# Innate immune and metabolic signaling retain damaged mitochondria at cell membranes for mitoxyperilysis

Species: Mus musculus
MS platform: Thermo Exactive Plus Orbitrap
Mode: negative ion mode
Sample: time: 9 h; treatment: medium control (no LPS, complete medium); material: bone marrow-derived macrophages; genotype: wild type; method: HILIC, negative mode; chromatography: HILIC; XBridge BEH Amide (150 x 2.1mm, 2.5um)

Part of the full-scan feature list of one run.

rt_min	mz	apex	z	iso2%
12.26	148.028	1.5e5	-	-
12.26	99.009	1.3e5	-	-
12.26	222.077	8.7e4	-	-
12.26	208.062	7.8e4	-	-
12.26	297.084	7.4e4	-	-
12.26	406.040	6.1e4	-	-
12.26	191.038	5.9e4	-	-
12.26	89.015	5.7e4	-	-
12.26	150.025	5.1e4	-	-
12.26	243.968	5.0e4	-	-
12.26	188.093	4.6e4	-	-
12.30	162.042	2.0e5	-	-
12.30	71.013	1.3e5	-	-
12.30	293.114	1.2e5	-	-
12.30	193.100	7.7e4	-	-
12.30	89.002	7.4e4	-	-
12.30	283.012	6.0e4	-	-
12.30	89.046	5.4e4	-	-
12.34	251.078	2.9e5	-	-
12.34	219.068	2.6e5	-	-
12.34	89.033	1.3e5	-	-
12.34	568.268	1.2e5	-	-
12.34	682.650	4.1e4	-	-
12.38	225.024	1.1e5	-	-
12.38	218.072	7.5e4	-	-
12.38	513.154	4.8e4	-	-
12.38	287.055	4.6e4	-	-
12.38	71.049	4.3e4	-	-
12.42	522.283	4.6e5	1	-
12.42	241.119	2.7e5	-	-
12.42	89.033	8.6e4	-	-
12.42	89.047	6.9e4	-	-
12.42	368.258	5.8e4	-	-
12.42	89.032	5.6e4	-	-
12.42	270.975	4.5e4	-	-
12.42	89.034	4.2e4	-	-
12.46	74.940	5.9e4	-	-
12.46	189.000	4.6e4	-	-
12.46	159.024	4.5e4	-	-
12.50	449.204	1.0e5	-	-
12.50	89.015	8.9e4	-	-
12.50	121.051	4.9e4	-	-
12.50	291.102	4.9e4	-	-
12.50	90.030	4.2e4	-	-
12.54	152.023	6.6e5	-	-
12.54	643.290	3.1e5	1	-
12.54	623.322	2.7e5	1	-
12.54	252.087	2.5e5	1	-
12.54	645.306	1.6e5	-	-
12.54	88.040	1.5e5	-	-
12.54	187.003	1.3e5	-	-
12.54	520.268	6.6e4	-	-
12.54	89.002	6.3e4	-	-
12.54	164.058	4.9e4	-	-
12.58	159.041	9.5e4	-	-
12.58	253.038	5.0e4	-	-
12.58	305.055	4.1e4	-	-
12.62	108.020	1.4e5	-	-
12.62	258.055	1.0e5	-	-
12.62	607.289	7.9e4	-	-
12.62	99.045	4.9e4	-	-
12.62	181.072	4.7e4	-	-
12.62	510.283	4.5e4	-	-
12.66	146.082	7.2e5	-	-
12.66	88.040	3.2e5	-	-
12.66	219.101	1.4e5	-	-
12.66	137.036	1.4e5	-	-
12.66	625.337	1.1e5	1	-
12.66	494.252	1.0e5	1	-
12.66	316.121	8.4e4	-	-
12.66	71.050	7.5e4	-	-
12.66	322.077	6.3e4	-	-
12.66	65.998	5.7e4	-	-
12.66	398.104	4.8e4	-	-
12.66	814.563	4.6e4	-	-
12.70	401.135	4.0e5	1	32
12.70	158.034	2.3e5	-	-
12.70	496.268	2.1e5	1	-
12.70	279.102	1.8e5	-	-
12.70	140.986	8.8e4	-	-
12.70	155.002	5.3e4	-	-
12.74	193.013	1.1e6	1	27
12.74	114.031	1.0e6	1	-
12.74	97.004	6.9e5	-	-
12.74	595.289	3.8e5	1	-
12.74	194.046	1.0e5	-	-
12.74	332.077	8.5e4	-	-
12.74	286.912	7.1e4	-	-
12.74	250.981	7.1e4	-	-
12.74	232.924	6.4e4	-	-
12.78	140.010	1.6e5	-	-
12.78	296.100	1.5e5	-	-
12.78	299.989	9.4e4	-	-
12.78	593.273	9.1e4	-	-
12.78	611.322	8.7e4	-	-
12.78	465.129	6.9e4	-	-
12.78	89.015	6.7e4	-	-
12.78	255.822	6.1e4	-	-
12.78	425.139	5.9e4	-	-
12.78	275.104	4.4e4	-	-
